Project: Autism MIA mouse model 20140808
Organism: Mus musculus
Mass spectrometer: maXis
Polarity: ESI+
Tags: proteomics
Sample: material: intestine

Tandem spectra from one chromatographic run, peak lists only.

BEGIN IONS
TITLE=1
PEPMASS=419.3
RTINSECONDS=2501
74.9 4
141.1 30
149.0 20
150.1 28
260.9 23
261.1 15
279.2 24
291.2 15
304.2 19
332.2 36
351.2 25
354.3 38
355.3 18
361.3 20
410.2 14
416.4 22
417.2 25
417.3 20
419.2 23
419.3 100
419.4 12
END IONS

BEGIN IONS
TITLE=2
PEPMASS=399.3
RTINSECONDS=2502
49.8 9
109.1 11
126.1 10
165.0 11
168.0 9
181.3 10
184.1 10
247.3 10
251.2 12
258.2 9
263.1 8
264.6 15
266.7 15
282.0 8
309.8 10
331.3 9
348.0 9
377.2 9
377.4 9
381.3 10
381.5 17
387.3 8
396.3 11
397.3 18
397.4 9
397.7 8
399.2 12
399.3 100
END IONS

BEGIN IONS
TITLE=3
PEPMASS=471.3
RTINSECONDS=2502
97.1 6
130.0 18
130.9 10
161.1 19
179.1 16
184.3 25
239.1 22
266.0 23
320.6 23
354.1 19
375.2 8
378.7 23
387.7 16
387.8 18
396.5 14
401.2 21
402.2 15
404.7 12
406.3 17
424.3 21
443.1 13
468.3 12
468.8 16
468.8 27
469.3 26
469.3 61
469.3 13
471.3 100
END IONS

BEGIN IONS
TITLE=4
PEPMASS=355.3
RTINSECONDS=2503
61.6 11
84.2 10
89.1 10
107.1 16
109.1 9
121.1 20
123.1 10
124.0 10
135.1 10
149.1 11
158.9 10
177.1 10
200.0 13
221.2 10
247.2 18
248.2 13
265.3 76
266.3 14
288.8 11
297.1 9
338.2 12
338.3 10
339.3 22
340.3 14
343.2 10
353.2 10
353.3 18
355.3 100
END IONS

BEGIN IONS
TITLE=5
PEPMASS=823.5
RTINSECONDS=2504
77.4 24
99.1 20
184.1 20
264.3 17
318.2 25
377.2 21
401.2 30
430.9 24
437.3 18
440.3 18
469.2 52
469.4 18
550.2 24
627.5 23
635.1 18
638.6 20
689.6 21
691.5 18
708.0 20
726.5 17
774.5 23
811.6 26
819.6 18
820.3 18
821.3 17
821.5 28
821.8 18
823.5 100
END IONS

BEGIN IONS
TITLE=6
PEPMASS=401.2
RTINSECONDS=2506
81.3 14
136.1 19
161.1 22
168.1 18
184.1 16
229.9 13
243.2 15
267.0 25
270.2 21
287.0 14
311.3 19
312.3 19
327.2 17
339.3 17
345.3 12
358.3 19
360.1 15
360.3 13
362.9 22
363.3 22
383.3 15
398.3 17
399.2 99
399.3 18
399.3 61
399.6 12
401.2 100
401.3 25
END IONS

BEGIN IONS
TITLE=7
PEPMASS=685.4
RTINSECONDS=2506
82.9 25
185.1 29
317.2 24
325.2 22
326.8 23
329.0 21
334.2 25
345.7 21
347.2 30
347.2 23
405.3 31
427.3 24
480.3 22
517.9 26
524.2 25
550.2 23
582.8 22
615.5 22
617.5 46
632.5 28
650.4 21
651.4 28
656.4 31
682.4 25
683.4 21
683.5 40
685.4 70
685.5 100
END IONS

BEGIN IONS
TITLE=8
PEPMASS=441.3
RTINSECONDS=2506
80.3 16
202.5 16
214.1 17
281.2 12
304.3 14
315.2 10
321.1 17
342.3 15
358.3 22
374.7 11
375.2 100
375.3 27
376.0 10
376.2 8
376.5 16
377.2 12
377.3 10
401.2 17
422.4 16
425.3 19
429.2 8
433.0 14
438.2 15
438.3 23
439.1 16
439.3 16
441.3 16
441.3 42
END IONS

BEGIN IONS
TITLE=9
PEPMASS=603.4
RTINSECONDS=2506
146.1 14
165.0 10
165.1 10
187.1 10
202.1 13
264.3 9
299.1 22
346.2 12
379.3 12
401.3 11
401.3 15
429.3 9
433.4 10
455.1 11
463.3 12
521.5 11
537.2 12
545.4 20
557.4 9
568.5 11
572.5 9
594.6 10
599.9 15
601.5 9
603.3 9
603.4 100
603.5 10
603.5 16
END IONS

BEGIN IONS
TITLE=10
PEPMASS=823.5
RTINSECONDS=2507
85.4 17
125.0 25
147.0 21
163.1 21
164.0 18
167.2 17
184.1 28
185.1 18
186.2 17
227.0 18
270.3 19
375.2 55
401.2 38
402.2 17
427.2 24
562.4 21
639.5 17
645.4 20
685.5 17
772.2 19
810.6 17
820.1 21
820.2 18
820.5 29
820.6 29
821.4 18
823.5 100
823.7 21
END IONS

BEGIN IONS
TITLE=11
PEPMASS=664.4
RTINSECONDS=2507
123.1 11
195.0 8
233.2 10
270.0 8
281.3 9
283.3 8
311.1 10
311.3 7
311.3 9
326.2 11
366.7 10
374.2 7
378.3 8
379.3 14
383.2 11
446.1 7
504.8 8
522.4 9
561.3 8
605.7 10
628.9 8
661.4 12
661.5 12
662.0 8
662.0 8
662.2 9
662.5 19
664.4 100
END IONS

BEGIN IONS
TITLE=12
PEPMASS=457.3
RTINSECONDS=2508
104.0 34
193.8 23
205.1 27
245.2 44
270.3 27
302.3 23
313.3 29
340.6 9
375.2 38
388.2 26
393.2 26
393.3 25
395.3 54
396.3 26
414.3 38
429.1 31
432.4 12
454.3 9
454.4 45
454.6 23
455.2 21
455.2 32
455.3 26
455.3 45
457.3 100
457.4 25
457.4 26
457.7 12
END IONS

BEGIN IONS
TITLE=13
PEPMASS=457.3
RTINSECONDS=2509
119.1 42
195.1 44
202.2 29
264.9 36
312.3 25
326.6 20
332.1 19
339.3 14
355.2 27
358.3 19
388.2 24
393.2 47
395.3 71
396.3 19
397.1 14
413.3 40
414.3 31
417.8 10
419.3 42
421.7 27
435.4 26
454.2 27
455.1 23
455.3 34
455.4 23
457.1 21
457.3 100
457.4 12
END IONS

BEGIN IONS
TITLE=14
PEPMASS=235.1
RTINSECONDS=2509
51.8 5
74.7 25
79.9 5
150.1 54
189.7 35
212.0 37
233.3 22
233.6 30
235.1 35
235.1 100
235.2 41
END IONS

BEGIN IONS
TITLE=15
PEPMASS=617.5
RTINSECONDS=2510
82.0 31
141.1 28
195.0 32
219.1 33
250.2 28
251.1 39
255.2 34
282.3 28
325.3 36
368.4 24
377.2 33
451.3 31
479.3 31
485.2 28
489.4 29
555.6 36
555.9 32
600.5 28
614.9 35
614.9 50
615.3 27
615.4 28
615.4 39
615.5 59
615.5 68
617.3 28
617.5 35
617.5 100
END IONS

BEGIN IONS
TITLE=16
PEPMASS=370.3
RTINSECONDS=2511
72.6 23
115.1 26
116.1 25
138.8 18
141.1 24
141.1 23
142.1 17
145.7 17
193.0 20
200.0 16
211.9 25
213.1 17
250.5 19
266.3 19
267.3 21
270.3 20
283.4 22
296.6 26
307.3 21
310.4 17
325.3 20
334.2 18
335.2 20
368.3 17
368.4 24
370.1 18
370.2 27
370.3 100
END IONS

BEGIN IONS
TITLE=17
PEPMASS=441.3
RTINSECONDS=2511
46.4 14
116.1 19
156.1 11
204.0 12
204.1 17
214.2 14
218.7 18
247.1 22
271.1 16
290.2 20
360.6 10
371.2 18
372.2 12
374.2 15
375.2 100
375.3 22
376.2 28
377.3 12
379.3 13
395.2 14
400.2 20
438.3 15
438.5 12
439.3 15
439.3 18
441.3 19
441.3 18
441.4 28
END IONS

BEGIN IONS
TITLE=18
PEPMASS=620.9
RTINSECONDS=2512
111.2 23
212.9 19
223.1 20
227.0 17
228.0 20
248.1 18
263.3 23
264.3 54
265.1 17
265.3 21
266.2 18
351.3 24
391.3 17
425.3 20
431.3 21
447.3 26
483.2 18
584.9 17
587.5 17
609.4 36
617.4 19
617.5 17
617.9 19
618.4 21
618.5 29
619.3 20
620.9 100
621.1 23
END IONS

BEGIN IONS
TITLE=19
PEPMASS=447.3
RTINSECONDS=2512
49.7 8
140.7 10
242.9 9
271.1 8
301.3 8
317.0 8
324.6 8
341.2 7
350.3 8
368.1 12
376.2 5
377.2 11
379.3 100
379.4 7
380.3 11
380.3 10
380.8 6
381.3 10
396.3 8
416.2 8
432.4 9
442.6 6
445.3 22
445.4 8
447.3 8
447.3 9
447.3 9
447.4 10
END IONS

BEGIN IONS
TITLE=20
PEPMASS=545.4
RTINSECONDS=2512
98.3 34
131.0 24
141.1 27
160.1 30
169.0 20
179.6 24
191.0 18
209.1 36
215.1 28
226.9 21
281.1 22
323.8 27
343.1 32
365.2 24
367.3 24
414.2 27
475.3 28
500.3 18
501.4 26
503.3 18
504.8 17
512.3 33
543.4 69
543.4 60
545.2 24
545.3 34
545.4 100
545.5 19
END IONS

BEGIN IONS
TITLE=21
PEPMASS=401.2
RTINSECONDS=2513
53.8 9
110.8 11
123.8 11
137.1 23
174.2 17
183.1 19
198.0 11
264.1 10
266.0 16
276.2 10
281.2 5
283.3 14
291.5 17
298.5 12
311.3 23
336.3 16
346.9 15
353.1 11
359.3 12
369.5 7
375.5 22
376.5 13
386.3 11
398.3 15
399.2 100
399.3 24
401.1 10
401.2 57
END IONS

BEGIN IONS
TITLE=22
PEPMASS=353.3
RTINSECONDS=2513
58.7 25
73.6 34
106.9 24
119.5 16
131.1 12
137.4 3
141.1 13
178.1 24
179.0 19
184.1 26
216.9 17
245.7 19
247.2 12
253.8 16
296.3 15
309.6 19
313.3 19
323.7 14
331.3 23
336.3 22
339.3 47
351.1 20
351.2 15
351.2 29
353.1 24
353.2 10
353.3 100
353.3 20
END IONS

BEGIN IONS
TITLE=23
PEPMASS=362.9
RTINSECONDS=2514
72.2 23
81.9 42
152.7 45
159.0 30
169.4 16
189.5 30
227.0 100
240.3 23
248.1 21
284.3 28
294.1 38
302.1 30
318.2 28
321.3 34
324.9 27
342.3 22
346.8 27
360.3 22
360.3 62
361.1 29
361.2 42
361.2 38
361.3 32
363.1 20
363.2 33
363.2 22
363.2 45
363.3 45
END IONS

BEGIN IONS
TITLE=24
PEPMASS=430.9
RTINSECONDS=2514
101.8 32
159.0 79
161.1 20
215.0 34
217.1 28
226.8 30
227.0 100
257.2 23
260.7 24
281.1 21
311.3 22
320.6 24
342.2 25
343.4 30
360.2 24
363.2 22
379.5 23
413.2 25
427.4 24
428.3 48
428.3 23
428.4 25
429.2 28
429.3 52
429.4 28
431.2 52
431.2 26
431.3 24
END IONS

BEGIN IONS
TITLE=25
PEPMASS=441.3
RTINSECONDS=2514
109.1 41
173.3 33
196.1 33
241.2 27
262.5 18
264.1 26
269.9 18
285.2 36
289.2 23
315.2 27
349.8 24
366.8 30
372.3 27
373.2 28
375.2 100
377.2 35
381.2 30
401.2 22
405.2 26
438.2 25
438.8 32
439.1 23
439.2 23
439.3 30
439.3 27
439.8 33
441.3 95
441.4 38
END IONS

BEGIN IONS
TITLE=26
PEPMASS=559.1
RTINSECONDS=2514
104.1 11
135.0 11
135.0 10
147.9 8
217.1 8
226.1 11
226.9 12
287.0 11
308.9 12
312.9 15
323.5 10
366.2 10
420.3 9
437.8 10
439.3 10
488.3 13
502.5 11
526.3 12
526.9 11
555.8 11
557.4 10
557.4 11
557.4 11
557.5 10
559.1 79
559.2 11
559.4 100
559.5 9
END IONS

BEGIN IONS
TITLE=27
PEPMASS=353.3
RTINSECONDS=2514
107.1 29
187.1 30
203.1 19
222.9 34
265.2 17
269.1 4
281.1 16
288.3 23
306.3 32
315.3 23
331.3 23
338.3 21
350.3 23
351.2 15
351.2 25
351.3 15
353.0 26
353.3 100
353.4 27
END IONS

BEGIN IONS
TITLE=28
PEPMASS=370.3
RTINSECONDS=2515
78.4 9
95.1 12
97.1 13
109.1 6
113.0 11
170.2 12
188.8 10
204.6 12
204.9 10
233.2 12
247.2 9
266.3 6
270.3 13
271.2 9
295.7 8
305.9 18
321.2 11
324.3 13
325.3 6
327.2 13
327.3 8
352.3 9
356.1 6
362.2 16
367.3 15
368.4 12
370.3 100
370.3 13
END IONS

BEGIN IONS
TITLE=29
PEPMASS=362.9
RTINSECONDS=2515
62.6 35
105.8 46
146.1 27
159.0 32
162.6 18
176.4 44
227.0 100
228.3 17
229.3 36
269.1 21
293.1 32
315.2 33
334.1 14
341.1 30
360.3 64
361.2 54
361.3 71
363.2 35
363.2 38
363.3 92
END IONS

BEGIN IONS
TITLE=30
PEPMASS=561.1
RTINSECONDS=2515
133.1 17
159.0 10
222.2 11
225.0 9
331.2 12
395.3 12
433.7 9
486.9 9
489.7 10
491.2 9
496.9 9
522.9 11
524.9 10
525.2 11
526.3 25
548.5 12
550.2 8
557.7 12
558.1 10
558.4 9
559.1 100
559.2 9
559.3 15
559.4 60
559.5 9
561.1 51
561.3 13
561.4 20
END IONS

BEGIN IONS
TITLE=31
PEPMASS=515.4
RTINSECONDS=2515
146.1 10
147.1 13
159.0 13
173.1 11
259.1 12
289.1 8
301.1 9
333.3 12
370.3 11
379.3 19
380.3 9
392.2 13
445.2 9
447.3 11
469.3 11
470.0 10
474.7 8
475.2 13
484.3 8
498.8 12
511.6 12
511.8 15
512.3 10
512.4 11
513.3 11
513.4 12
513.5 9
515.4 100
END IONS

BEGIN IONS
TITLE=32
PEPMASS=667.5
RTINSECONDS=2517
72.4 18
95.5 23
127.5 20
271.0 24
310.2 23
311.3 23
414.2 20
511.4 24
530.2 22
561.2 21
600.5 23
602.4 28
603.5 19
642.4 19
663.2 27
663.4 19
664.3 22
664.4 100
664.6 21
664.9 77
665.4 57
665.5 45
665.5 68
665.6 22
665.9 20
667.4 21
667.5 30
667.6 21
END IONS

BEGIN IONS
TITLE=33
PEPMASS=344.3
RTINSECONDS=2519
95.1 13
109.1 13
118.0 8
119.0 11
126.5 10
134.2 13
165.2 8
189.8 7
192.8 7
202.5 12
213.1 10
221.7 7
240.3 12
241.3 10
255.2 8
264.3 6
267.7 5
276.4 13
286.6 7
298.3 16
299.3 18
304.3 9
306.3 10
327.2 11
328.2 7
342.2 8
342.3 10
344.3 100
END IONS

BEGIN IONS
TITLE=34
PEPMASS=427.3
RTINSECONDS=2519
106.1 32
116.3 42
165.1 30
167.1 32
184.1 34
193.2 33
198.0 40
198.1 39
215.1 27
222.4 45
227.0 72
291.2 30
291.6 32
294.9 25
311.1 32
319.1 27
344.1 27
356.3 25
357.3 32
358.5 24
399.5 35
424.3 32
425.2 25
425.2 39
425.3 32
425.3 32
425.3 30
427.3 100
END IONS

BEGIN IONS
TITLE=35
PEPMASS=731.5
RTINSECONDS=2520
92.7 45
112.1 32
266.0 37
304.3 33
360.2 30
430.9 30
567.9 34
580.5 29
587.5 49
588.5 32
589.6 32
607.3 29
611.5 39
638.4 35
661.3 30
665.5 46
666.5 33
667.6 32
668.5 34
684.8 30
688.4 30
715.0 29
727.6 35
727.8 36
728.6 55
729.5 30
729.6 71
731.5 100
END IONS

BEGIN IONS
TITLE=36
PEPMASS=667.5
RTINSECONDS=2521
130.0 31
135.0 37
154.0 28
159.0 31
312.3 34
325.2 23
340.4 33
342.0 28
395.2 23
406.3 28
409.1 27
462.2 30
495.4 24
523.5 42
543.8 26
591.7 33
646.6 30
664.4 96
664.6 32
664.9 79
665.0 72
665.4 30
665.4 63
665.5 88
665.6 25
665.9 25
665.9 24
667.5 100
END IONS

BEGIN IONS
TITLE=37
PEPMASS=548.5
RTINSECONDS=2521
76.3 52
144.1 59
165.7 100
180.1 50
184.4 61
207.0 55
217.1 51
265.3 46
307.0 54
350.2 61
386.3 49
415.3 49
432.2 50
475.4 50
480.3 65
480.4 48
486.3 44
545.4 67
545.8 55
546.3 54
546.3 65
546.4 49
546.5 48
546.9 54
548.3 54
548.4 60
548.7 83
548.8 59
END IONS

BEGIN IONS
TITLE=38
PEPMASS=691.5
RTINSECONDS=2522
91.0 26
159.0 28
197.1 28
222.6 24
226.9 37
243.2 29
261.2 26
282.3 30
353.3 31
357.4 29
359.3 27
360.3 34
362.9 23
363.0 23
467.3 26
547.3 23
583.4 23
604.6 23
620.4 25
620.9 57
622.4 31
669.5 29
688.6 43
689.2 26
689.4 27
689.5 28
691.5 100
691.5 96
END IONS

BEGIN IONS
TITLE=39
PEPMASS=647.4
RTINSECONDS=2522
171.1 16
185.1 14
198.0 18
243.2 17
262.2 15
265.3 17
282.3 13
322.0 13
407.4 16
500.5 13
515.5 17
559.6 15
602.8 15
609.2 13
628.6 16
640.1 13
643.4 25
643.5 15
643.9 14
643.9 36
644.1 13
644.5 24
644.6 19
645.5 20
645.6 13
647.2 14
647.4 100
647.6 15
END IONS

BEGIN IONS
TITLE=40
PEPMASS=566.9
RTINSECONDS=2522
105.7 30
157.1 29
159.0 45
184.2 32
194.2 26
226.9 75
264.3 100
265.3 47
266.3 28
283.3 27
305.2 29
362.9 37
430.9 42
430.9 26
470.3 30
477.4 33
496.3 27
519.5 33
530.5 50
533.3 37
543.0 36
548.5 60
549.4 27
549.5 45
563.5 33
563.8 32
564.2 31
564.4 35
END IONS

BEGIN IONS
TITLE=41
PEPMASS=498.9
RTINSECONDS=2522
159.0 34
193.2 29
227.0 85
228.0 39
275.4 31
312.0 27
359.3 21
362.9 24
372.6 17
390.2 26
410.4 25
412.7 18
431.2 27
431.9 19
458.1 27
467.3 20
477.4 22
477.8 25
481.3 24
495.4 22
496.2 20
496.3 100
496.5 20
496.8 30
497.3 36
497.3 31
499.2 45
499.3 29
END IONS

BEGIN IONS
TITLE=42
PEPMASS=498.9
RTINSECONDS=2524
46.2 40
108.6 31
159.0 63
223.7 52
226.2 57
227.0 100
243.8 29
253.1 65
278.4 33
319.1 58
360.3 30
362.9 42
416.0 36
433.2 40
435.4 40
441.3 39
456.3 30
466.1 58
493.9 48
496.3 57
496.3 69
496.4 56
497.3 39
497.3 93
497.4 27
499.2 32
499.2 54
499.3 51
END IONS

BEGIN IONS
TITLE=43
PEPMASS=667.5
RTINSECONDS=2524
159.0 27
217.1 37
240.3 27
251.3 25
283.2 25
286.9 29
293.2 27
311.3 35
325.2 39
340.3 27
353.3 25
386.2 29
461.2 27
497.6 27
551.3 36
598.4 31
601.5 25
630.4 25
658.9 28
664.4 100
664.5 25
664.9 85
665.4 60
665.5 75
665.9 35
667.3 32
667.5 48
667.5 61
END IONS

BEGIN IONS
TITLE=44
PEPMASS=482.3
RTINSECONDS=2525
77.1 32
116.1 30
171.2 29
179.0 42
267.3 38
300.2 21
349.2 22
381.3 27
398.2 30
399.3 27
413.3 25
414.3 32
415.3 36
416.2 28
417.2 27
437.2 29
438.3 28
439.1 67
441.2 40
441.3 30
442.6 30
464.3 28
478.6 24
479.3 26
480.4 28
482.3 38
482.3 100
482.5 25
END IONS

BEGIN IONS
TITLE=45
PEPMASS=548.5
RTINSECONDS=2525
104.1 37
169.1 34
179.0 42
209.0 34
211.1 27
219.0 31
252.3 30
264.3 32
298.4 37
414.2 35
415.2 37
477.2 35
481.4 30
487.4 41
511.3 50
512.3 32
515.4 31
518.3 41
530.4 30
531.4 31
545.3 27
546.3 37
546.4 100
548.3 43
548.3 31
548.4 25
548.5 29
548.6 31
END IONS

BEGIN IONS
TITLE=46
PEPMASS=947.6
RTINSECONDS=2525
102.1 26
147.0 34
149.0 23
227.0 42
266.0 57
294.9 27
378.3 26
401.2 23
414.2 26
430.9 33
506.4 31
605.5 42
605.9 27
617.5 38
618.5 24
627.5 25
678.4 25
748.6 27
752.5 39
810.6 100
811.6 73
814.5 51
837.1 23
880.6 26
880.6 24
881.5 30
881.7 25
947.6 29
END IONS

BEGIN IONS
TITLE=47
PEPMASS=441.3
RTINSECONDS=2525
48.3 17
136.0 23
179.0 21
246.9 15
286.4 13
308.5 24
342.9 6
355.2 13
360.9 19
371.1 16
373.7 5
375.2 14
376.2 16
393.3 17
408.4 15
421.3 15
438.3 17
439.1 13
439.3 18
439.3 21
441.1 15
441.3 100
END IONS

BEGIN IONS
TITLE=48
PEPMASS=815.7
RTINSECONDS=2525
98.2 16
107.8 16
147.4 21
164.0 17
177.2 17
184.1 100
185.1 17
186.0 25
354.3 17
362.9 22
388.2 19
404.4 17
465.2 18
482.2 22
605.6 18
606.6 20
610.9 16
628.6 16
746.6 19
748.6 16
752.6 17
811.6 22
812.6 36
813.6 27
813.7 38
813.7 18
815.6 19
815.7 44
END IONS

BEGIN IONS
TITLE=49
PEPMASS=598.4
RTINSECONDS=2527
102.1 17
119.1 23
195.0 15
312.3 13
325.2 17
328.3 16
340.5 21
341.1 17
362.9 13
462.2 15
483.3 17
496.3 22
531.3 14
541.9 20
562.9 19
563.4 15
577.4 19
578.6 13
578.7 17
579.6 16
580.7 14
595.4 16
596.4 20
598.3 23
598.3 19
598.4 100
598.5 36
598.6 19
END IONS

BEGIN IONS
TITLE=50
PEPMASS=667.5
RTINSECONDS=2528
227.0 27
311.3 31
312.9 28
326.2 28
342.3 29
383.9 27
386.9 25
396.2 25
406.3 24
426.4 25
430.9 26
435.2 24
546.7 26
592.9 24
598.4 29
598.9 24
619.4 24
630.8 34
641.4 31
648.4 29
650.6 26
664.4 26
664.5 29
664.9 100
665.4 34
665.5 57
667.3 29
667.5 90
END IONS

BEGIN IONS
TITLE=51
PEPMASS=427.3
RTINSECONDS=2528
115.6 26
158.8 3
159.0 13
185.0 3
211.0 9
213.0 22
226.9 39
227.0 22
237.2 18
291.2 9
305.9 18
333.1 3
357.2 14
359.2 8
361.1 18
361.2 17
365.2 13
381.3 8
387.2 12
410.2 20
425.3 15
425.3 18
427.1 12
427.2 15
427.2 20
427.3 100
427.4 15
END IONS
